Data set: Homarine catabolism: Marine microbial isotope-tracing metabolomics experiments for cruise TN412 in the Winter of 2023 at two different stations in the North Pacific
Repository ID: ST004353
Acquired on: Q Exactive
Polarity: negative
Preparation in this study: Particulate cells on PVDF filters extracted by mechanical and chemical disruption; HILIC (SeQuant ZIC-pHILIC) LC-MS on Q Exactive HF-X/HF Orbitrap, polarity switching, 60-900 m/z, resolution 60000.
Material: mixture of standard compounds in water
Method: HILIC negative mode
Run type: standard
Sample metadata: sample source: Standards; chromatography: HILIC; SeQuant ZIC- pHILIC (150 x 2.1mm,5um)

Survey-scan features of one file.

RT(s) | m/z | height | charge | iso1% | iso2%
996 | 212.131 | 6.6e4 | - | - | -
996 | 156.939 | 4.2e4 | - | - | -
997 | 337.906 | 6.5e4 | - | - | -
997 | 102.055 | 3.6e4 | - | - | -
998 | 80.011 | 2.9e4 | - | - | -
998 | 157.011 | 3.9e4 | - | - | -
999 | 91.029 | 2.9e4 | - | - | -
1000 | 187.145 | 1.4e5 | - | - | -
1001 | 249.146 | 1.5e5 | - | - | -
1001 | 212.876 | 4.8e4 | - | - | -
1001 | 354.879 | 3.2e4 | - | - | -
1002 | 169.098 | 6.4e4 | - | - | -
1002 | 143.915 | 3.6e4 | - | - | -
1003 | 128.071 | 1.6e5 | - | - | -
1003 | 212.134 | 4.9e4 | - | - | -
1003 | 139.937 | 2.9e4 | - | - | -
1004 | 214.081 | 1.8e5 | - | - | -
1004 | 61.027 | 8.7e4 | - | - | -
1004 | 61.004 | 6.9e4 | - | - | -
1006 | 151.039 | 3.5e4 | - | - | -
1007 | 521.983 | 6.7e4 | - | - | -
1007 | 226.943 | 3.5e4 | - | - | -
1007 | 135.035 | 2.6e4 | - | - | -
1008 | 82.960 | 4.1e4 | - | - | -
1008 | 115.003 | 3.8e4 | - | - | -
1009 | 406.902 | 2.7e4 | - | - | -
1009 | 114.935 | 4.0e4 | - | - | -
1011 | 171.102 | 3.6e4 | - | - | -
1013 | 96.976 | 3.4e4 | - | - | -
1014 | 283.629 | 4.3e4 | - | - | -
1014 | 156.939 | 3.3e4 | - | - | -
1014 | 109.941 | 2.7e4 | - | - | -
1015 | 228.940 | 3.3e4 | - | - | -
1016 | 61.017 | 1.7e5 | - | - | -
1016 | 284.268 | 5.2e4 | - | - | -
1016 | 234.945 | 4.7e4 | - | - | -
1017 | 143.107 | 1.5e5 | - | - | -
1017 | 74.993 | 1.1e5 | - | - | -
1017 | 61.036 | 9.0e4 | - | - | -
1017 | 157.086 | 2.8e4 | - | - | -
1018 | 124.017 | 3.0e4 | - | - | -
1019 | 159.067 | 6.2e4 | - | - | -
1019 | 249.970 | 4.8e4 | - | - | -
1019 | 90.009 | 4.7e4 | - | - | -
1019 | 121.040 | 4.4e4 | - | - | -
1019 | 133.032 | 2.6e4 | - | - | -
1020 | 215.083 | 3.0e4 | - | - | -
1021 | 120.056 | 8.8e4 | - | - | -
1021 | 162.067 | 5.4e4 | - | - | -
1021 | 165.040 | 2.8e4 | - | - | -
1023 | 288.895 | 4.1e4 | - | - | -
1023 | 138.019 | 6.2e4 | - | - | -
1023 | 127.039 | 2.9e4 | - | - | -
1025 | 132.056 | 2.0e5 | - | - | -
1025 | 91.029 | 1.9e5 | - | - | -
1025 | 145.051 | 1.4e5 | - | - | -
1025 | 122.035 | 8.2e4 | - | - | -
1025 | 314.886 | 8.0e4 | - | - | -
1025 | 131.035 | 7.7e4 | - | - | -
1025 | 110.035 | 6.4e4 | - | - | -
1025 | 118.040 | 6.1e4 | - | - | -
1025 | 133.051 | 5.6e4 | - | - | -
1025 | 102.055 | 4.9e4 | - | - | -
1025 | 149.046 | 4.8e4 | - | - | -
1025 | 189.078 | 4.5e4 | - | - | -
1026 | 68.013 | 1.4e5 | - | - | -
1026 | 148.051 | 1.2e5 | - | - | -
1026 | 105.045 | 9.5e4 | - | - | -
1026 | 134.035 | 8.0e4 | - | - | -
1026 | 150.066 | 6.2e4 | - | - | -
1026 | 123.055 | 6.1e4 | - | - | -
1026 | 124.051 | 5.6e4 | - | - | -
1028 | 163.062 | 1.1e5 | - | - | -
1028 | 121.051 | 8.8e4 | - | - | -
1028 | 107.024 | 6.4e4 | - | - | -
1028 | 111.019 | 5.8e4 | - | - | -
1028 | 94.029 | 4.2e4 | - | - | -
1028 | 97.040 | 3.3e4 | - | - | -
1029 | 92.024 | 1.3e5 | - | - | -
1029 | 82.029 | 9.2e4 | - | - | -
1029 | 81.045 | 8.2e4 | - | - | -
1029 | 65.997 | 6.1e4 | - | - | -
1029 | 125.035 | 5.0e4 | - | - | -
1029 | 136.942 | 4.5e4 | - | - | -
1029 | 82.960 | 3.4e4 | - | - | -
1030 | 65.013 | 1.6e5 | - | - | -
1030 | 95.024 | 7.8e4 | - | - | -
1030 | 82.040 | 7.0e4 | - | - | -
1030 | 108.019 | 6.9e4 | - | - | -
1030 | 137.035 | 5.6e4 | - | - | -
1030 | 111.055 | 4.8e4 | - | - | -
1030 | 93.008 | 4.5e4 | - | - | -
1030 | 114.019 | 3.6e4 | - | - | -
1030 | 186.078 | 3.3e4 | - | - | -
1030 | 251.948 | 3.1e4 | - | - | -
1031 | 180.958 | 3.2e4 | - | - | -
1032 | 254.919 | 1.8e5 | - | - | -
1032 | 99.925 | 7.9e4 | - | - | -
1032 | 199.170 | 7.5e4 | - | - | -
1032 | 276.901 | 5.9e4 | - | - | -
1032 | 151.039 | 4.1e4 | - | - | -
1033 | 274.918 | 4.7e4 | - | - | -
1033 | 112.998 | 3.5e4 | - | - | -
1034 | 157.086 | 3.9e4 | - | - | -
1035 | 354.878 | 5.8e4 | - | - | -
1035 | 169.098 | 5.2e4 | - | - | -
1036 | 165.040 | 3.5e4 | - | - | -
1037 | 74.024 | 6.9e4 | - | - | -
1037 | 150.066 | 5.2e4 | - | - | -
1037 | 99.019 | 4.5e4 | - | - | -
1037 | 189.078 | 4.4e4 | - | - | -
1037 | 143.915 | 2.7e4 | - | - | -
1038 | 71.013 | 6.1e4 | - | - | -
1038 | 171.067 | 5.9e4 | - | - | -
1038 | 143.070 | 4.1e4 | - | - | -
1038 | 212.876 | 3.9e4 | - | - | -
1038 | 157.011 | 3.7e4 | - | - | -
1038 | 136.948 | 3.4e4 | - | - | -
1039 | 61.027 | 9.3e4 | - | - | -
1039 | 80.011 | 4.0e4 | - | - | -
1040 | 122.035 | 5.9e4 | - | - | -
1042 | 129.091 | 1.0e5 | - | - | -
1042 | 61.004 | 6.7e4 | - | - | -
1042 | 190.942 | 5.9e4 | - | - | -
1042 | 151.039 | 5.0e4 | - | - | -
1043 | 284.268 | 5.3e4 | - | - | -
1043 | 294.912 | 3.3e4 | - | - | -
1044 | 166.957 | 5.0e4 | - | - | -
1044 | 115.003 | 3.7e4 | - | - | -
1045 | 141.000 | 1.3e5 | - | - | -
1045 | 314.911 | 4.6e4 | - | - | -
1045 | 165.019 | 3.1e4 | - | - | -
1046 | 123.055 | 4.3e4 | - | - | -
1046 | 235.121 | 2.9e4 | - | - | -
1047 | 234.957 | 4.3e4 | - | - | -
1048 | 199.170 | 4.7e4 | - | - | -
1048 | 226.944 | 4.4e4 | - | - | -
1049 | 121.040 | 7.0e4 | - | - | -
1049 | 95.024 | 6.5e4 | - | - | -
1049 | 93.008 | 5.6e4 | - | - | -
1049 | 136.051 | 5.5e4 | - | - | -
1050 | 107.035 | 2.0e5 | - | - | -
1050 | 61.017 | 1.6e5 | - | - | -
1050 | 90.009 | 5.1e4 | - | - | -
1051 | 129.091 | 1.4e5 | - | - | -
1053 | 101.060 | 2.0e5 | - | - | -
1053 | 222.915 | 5.0e4 | - | - | -
1053 | 314.911 | 3.1e4 | - | - | -
1053 | 135.035 | 2.5e4 | - | - | -
1054 | 171.067 | 3.3e4 | - | - | -
1055 | 252.944 | 3.5e4 | - | - | -
1056 | 95.979 | 5.4e4 | - | - | -
1057 | 140.965 | 4.7e4 | - | - | -
1058 | 156.939 | 3.8e4 | - | - | -
1061 | 141.000 | 1.2e5 | - | - | -
1061 | 143.915 | 3.3e4 | - | - | -
1062 | 157.011 | 4.2e4 | - | - | -
1063 | 337.906 | 5.3e4 | - | - | -
1063 | 186.933 | 3.9e4 | - | - | -
1064 | 260.937 | 5.5e4 | - | - | -
1066 | 139.937 | 3.1e4 | - | - | -
1068 | 114.935 | 3.6e4 | - | - | -
1070 | 129.055 | 6.0e4 | - | - | -
1070 | 190.942 | 4.7e4 | - | - | -
1070 | 251.948 | 3.8e4 | - | - | -
1070 | 157.086 | 3.7e4 | - | - | -
1071 | 71.013 | 5.3e4 | - | - | -
1071 | 276.901 | 4.4e4 | - | - | -
1072 | 234.957 | 4.4e4 | - | - | -
1072 | 136.961 | 3.7e4 | - | - | -
1072 | 370.894 | 4.4e4 | - | - | -
1072 | 212.975 | 4.1e4 | - | - | -
1073 | 194.952 | 1.7e5 | - | - | -
1073 | 252.944 | 3.2e4 | - | - | -
1075 | 175.062 | 6.7e4 | - | - | -
1075 | 61.004 | 5.7e4 | - | - | -
1075 | 84.019 | 4.1e4 | - | - | -
1077 | 145.051 | 1.9e5 | - | - | -
1077 | 120.056 | 1.4e5 | - | - | -
1077 | 105.045 | 1.3e5 | - | - | -
1077 | 134.035 | 1.2e5 | - | - | -
1077 | 110.035 | 1.2e5 | - | - | -
1077 | 121.051 | 1.1e5 | - | - | -
1077 | 171.067 | 9.1e4 | - | - | -
1077 | 118.040 | 8.9e4 | - | - | -
1077 | 123.055 | 8.2e4 | - | - | -
1077 | 131.035 | 8.0e4 | - | - | -
1077 | 133.051 | 7.8e4 | - | - | -
1077 | 90.009 | 6.7e4 | - | - | -
1077 | 125.035 | 6.2e4 | - | - | -
1077 | 93.008 | 5.3e4 | - | - | -
1078 | 92.024 | 1.9e5 | - | - | -
1078 | 136.051 | 1.8e5 | - | - | -
1078 | 148.051 | 1.7e5 | - | - | -
1078 | 163.062 | 1.6e5 | - | - | -
1078 | 82.040 | 1.4e5 | - | - | -
1078 | 81.045 | 1.3e5 | - | - | -
1078 | 122.035 | 1.3e5 | - | - | -
1078 | 107.024 | 1.2e5 | - | - | -
1078 | 86.024 | 1.0e5 | - | - | -
1078 | 150.066 | 9.9e4 | - | - | -
1078 | 159.067 | 9.0e4 | - | - | -
1078 | 157.051 | 7.8e4 | - | - | -
1078 | 186.078 | 7.1e4 | - | - | -
1078 | 61.028 | 6.7e4 | - | - | -
1078 | 124.051 | 5.6e4 | - | - | -
1078 | 114.019 | 4.8e4 | - | - | -
1078 | 354.879 | 3.9e4 | - | - | -
1078 | 145.122 | 3.5e4 | - | - | -
1079 | 166.944 | 3.1e4 | - | - | -
1080 | 87.008 | 6.0e4 | - | - | -
1080 | 188.939 | 5.5e4 | - | - | -
1080 | 114.933 | 5.4e4 | - | - | -
1080 | 76.981 | 4.7e4 | - | - | -
1081 | 266.929 | 4.9e4 | - | - | -
1081 | 268.933 | 3.6e4 | - | - | -
1082 | 151.039 | 4.6e4 | - | - | -
1083 | 66.008 | 1.8e5 | - | - | -
1083 | 82.029 | 1.6e5 | - | - | -
1083 | 65.997 | 1.3e5 | - | - | -
1083 | 95.024 | 1.0e5 | - | - | -
1083 | 61.027 | 9.2e4 | - | - | -
1083 | 189.078 | 7.4e4 | - | - | -
1083 | 74.024 | 5.7e4 | - | - | -
1083 | 178.975 | 3.2e4 | - | - | -
1084 | 168.960 | 1.6e5 | - | - | -
1084 | 228.940 | 7.3e4 | - | - | -
1084 | 212.132 | 6.3e4 | - | - | -
1084 | 212.876 | 5.0e4 | - | - | -
1084 | 260.937 | 4.2e4 | - | - | -
1084 | 82.960 | 3.0e4 | - | - | -
1085 | 212.017 | 7.6e4 | - | - | -
1085 | 234.945 | 5.0e4 | - | - | -
1085 | 176.941 | 1.0e5 | - | - | -
1085 | 61.036 | 7.4e4 | - | - | -
1085 | 190.942 | 5.4e4 | - | - | -
1085 | 288.908 | 4.3e4 | - | - | -
1087 | 222.915 | 4.9e4 | - | - | -
1089 | 212.133 | 6.5e4 | - | - | -
1091 | 141.000 | 1.1e5 | - | - | -
1093 | 284.267 | 4.3e4 | - | - | -
1094 | 146.024 | 5.0e4 | - | - | -
1095 | 101.060 | 1.9e5 | - | - | -
1095 | 166.944 | 3.7e4 | - | - | -
1096 | 177.078 | 5.9e4 | - | - | -
1097 | 145.051 | 1.9e5 | - | - | -
1097 | 136.051 | 1.9e5 | - | - | -
1097 | 148.051 | 1.7e5 | - | - | -
1097 | 120.056 | 1.2e5 | - | - | -
1097 | 134.035 | 1.2e5 | - | - | -
1097 | 163.062 | 1.1e5 | - | - | -
1097 | 82.029 | 1.1e5 | - | - | -
1097 | 122.035 | 1.1e5 | - | - | -
1097 | 82.040 | 1.1e5 | - | - | -
1097 | 159.067 | 1.0e5 | - | - | -
1097 | 95.024 | 1.0e5 | - | - | -
1097 | 150.066 | 9.7e4 | - | - | -
1097 | 121.051 | 9.3e4 | - | - | -
1097 | 110.035 | 9.1e4 | - | - | -
1097 | 175.062 | 8.8e4 | - | - | -
1097 | 66.009 | 8.7e4 | - | - | -
1097 | 107.024 | 8.7e4 | - | - | -
1097 | 111.055 | 7.8e4 | - | - | -
1097 | 130.040 | 7.7e4 | - | - | -
1097 | 157.051 | 7.5e4 | - | - | -
1097 | 97.040 | 6.5e4 | - | - | -
1097 | 108.019 | 6.4e4 | - | - | -
1097 | 121.040 | 5.9e4 | - | - | -
1097 | 148.025 | 5.7e4 | - | - | -
1097 | 162.067 | 5.6e4 | - | - | -
1097 | 137.035 | 5.5e4 | - | - | -
1097 | 93.008 | 5.2e4 | - | - | -
1097 | 119.024 | 4.4e4 | - | - | -
1097 | 249.970 | 3.7e4 | - | - | -
1098 | 81.045 | 9.3e4 | - | - | -
1098 | 114.019 | 3.9e4 | - | - | -
1099 | 110.939 | 7.3e4 | - | - | -
1099 | 90.009 | 7.1e4 | - | - | -
1100 | 136.961 | 5.3e4 | - | - | -
1100 | 100.039 | 3.7e4 | - | - | -
1101 | 95.979 | 4.8e4 | - | - | -
1101 | 212.876 | 4.7e4 | - | - | -
1101 | 226.945 | 4.2e4 | - | - | -
1102 | 216.924 | 5.8e4 | - | - | -
1103 | 276.901 | 5.0e4 | - | - | -
1103 | 214.939 | 4.6e4 | - | - | -
1103 | 114.934 | 3.6e4 | - | - | -
1103 | 254.932 | 1.4e5 | - | - | -
1103 | 143.070 | 5.1e4 | - | - | -
1105 | 61.027 | 8.1e4 | - | - | -
1105 | 136.948 | 7.2e4 | - | - | -
1105 | 260.937 | 5.1e4 | - | - | -
1106 | 214.081 | 1.8e5 | - | - | -
1106 | 141.000 | 1.5e5 | - | - | -
1106 | 74.024 | 5.5e4 | - | - | -
1106 | 199.170 | 5.0e4 | - | - | -
1106 | 99.019 | 3.7e4 | - | - | -
1106 | 165.040 | 3.3e4 | - | - | -
1107 | 292.917 | 1.1e5 | - | - | -
1108 | 61.036 | 7.8e4 | - | - | -
1108 | 212.131 | 6.2e4 | - | - | -
1109 | 105.045 | 1.3e5 | - | - | -
1109 | 109.941 | 1.1e5 | - | - | -
1109 | 131.035 | 1.1e5 | - | - | -
1109 | 122.035 | 8.5e4 | - | - | -
1109 | 171.067 | 7.4e4 | - | - | -
1109 | 147.067 | 6.8e4 | - | - | -
1109 | 110.035 | 6.6e4 | - | - | -
1109 | 90.009 | 5.7e4 | - | - | -
1109 | 186.078 | 4.6e4 | - | - | -
1110 | 118.040 | 8.6e4 | - | - | -
1110 | 123.055 | 7.3e4 | - | - | -
1110 | 137.035 | 5.1e4 | - | - | -
1110 | 145.123 | 2.8e4 | - | - | -
1112 | 61.004 | 5.3e4 | - | - | -
1112 | 71.013 | 5.0e4 | - | - | -
1112 | 76.981 | 4.4e4 | - | - | -
1112 | 169.097 | 3.4e4 | - | - | -
1113 | 114.935 | 3.4e4 | - | - | -
1114 | 157.011 | 4.5e4 | - | - | -
1115 | 61.027 | 8.2e4 | - | - | -
1115 | 272.942 | 3.6e4 | - | - | -
1116 | 139.937 | 7.5e4 | - | - | -
1117 | 146.024 | 4.3e4 | - | - | -
1117 | 294.912 | 4.0e4 | - | - | -
1119 | 234.945 | 4.6e4 | - | - | -
1119 | 115.003 | 3.8e4 | - | - | -
1120 | 82.040 | 4.8e4 | - | - | -
1120 | 212.975 | 3.6e4 | - | - | -
1121 | 186.933 | 1.1e5 | - | - | -
1122 | 80.011 | 4.4e4 | - | - | -
1123 | 138.019 | 5.4e4 | - | - | -
1123 | 99.925 | 4.1e4 | - | - | -
1124 | 190.942 | 5.3e4 | - | - | -
1125 | 102.055 | 5.1e4 | - | - | -
1125 | 143.070 | 3.9e4 | - | - | -
1126 | 124.078 | 3.2e4 | - | - | -
1128 | 249.970 | 3.4e4 | - | - | -
1128 | 200.911 | 3.1e4 | - | - | -
1129 | 234.945 | 4.3e4 | - | - | -
1130 | 314.911 | 5.1e4 | - | - | -
1130 | 61.009 | 4.4e4 | - | - | -
1130 | 141.000 | 1.3e5 | - | - | -
1130 | 76.981 | 4.0e4 | - | - | -
1130 | 268.933 | 3.4e4 | - | - | -
1131 | 145.051 | 1.9e5 | - | - | -
1131 | 92.024 | 1.8e5 | - | - | -
1131 | 136.051 | 1.6e5 | - | - | -
1131 | 120.056 | 1.5e5 | - | - | -
1131 | 82.029 | 1.3e5 | - | - | -
1131 | 81.045 | 1.3e5 | - | - | -
1131 | 148.051 | 1.3e5 | - | - | -
1131 | 95.024 | 1.1e5 | - | - | -
1131 | 118.040 | 1.1e5 | - | - | -
1131 | 131.035 | 1.0e5 | - | - | -
1131 | 105.045 | 1.0e5 | - | - | -
1131 | 150.066 | 9.7e4 | - | - | -
1131 | 175.062 | 9.3e4 | - | - | -
1131 | 134.035 | 9.1e4 | - | - | -
1131 | 171.067 | 8.8e4 | - | - | -
1131 | 254.944 | 8.7e4 | - | - | -
1131 | 107.024 | 8.6e4 | - | - | -
1131 | 121.051 | 8.5e4 | - | - | -
1131 | 123.055 | 7.9e4 | - | - | -
1131 | 133.051 | 7.5e4 | - | - | -
1131 | 93.008 | 5.9e4 | - | - | -
1131 | 234.957 | 5.8e4 | - | - | -
1131 | 96.008 | 5.2e4 | - | - | -
1131 | 119.024 | 4.2e4 | - | - | -
1132 | 163.062 | 1.0e5 | - | - | -
1132 | 61.027 | 8.3e4 | - | - | -
1132 | 74.024 | 5.7e4 | - | - | -
1132 | 212.015 | 4.2e4 | - | - | -
1132 | 137.035 | 3.3e4 | - | - | -
1133 | 222.915 | 3.2e4 | - | - | -
1134 | 175.950 | 4.3e4 | - | - | -
1135 | 82.960 | 3.3e4 | - | - | -
1136 | 111.936 | 5.5e4 | - | - | -
1136 | 169.098 | 4.0e4 | - | - | -
1137 | 136.961 | 5.0e4 | - | - | -
1137 | 99.925 | 4.2e4 | - | - | -
1137 | 95.979 | 4.0e4 | - | - | -
1137 | 97.040 | 4.0e4 | - | - | -
1138 | 212.876 | 5.9e4 | - | - | -
1138 | 211.278 | 4.9e4 | - | - | -
1139 | 151.039 | 3.7e4 | - | - | -
1141 | 93.008 | 3.8e4 | - | - | -
1142 | 283.629 | 4.8e4 | - | - | -
1142 | 162.955 | 3.0e4 | - | - | -
1144 | 261.862 | 1.8e5 | - | - | -
1144 | 141.000 | 1.3e5 | - | - | -
1144 | 61.027 | 7.7e4 | - | - | -
1144 | 380.832 | 7.3e4 | - | - | -
1144 | 502.750 | 6.3e4 | - | - | -
1144 | 276.839 | 4.9e4 | - | - | -
1144 | 257.865 | 3.9e4 | - | - | -
1144 | 282.856 | 1.2e5 | - | - | -
1144 | 121.051 | 6.5e4 | - | - | -
1145 | 250.871 | 1.9e5 | - | - | -
1145 | 524.731 | 8.2e4 | - | - | -
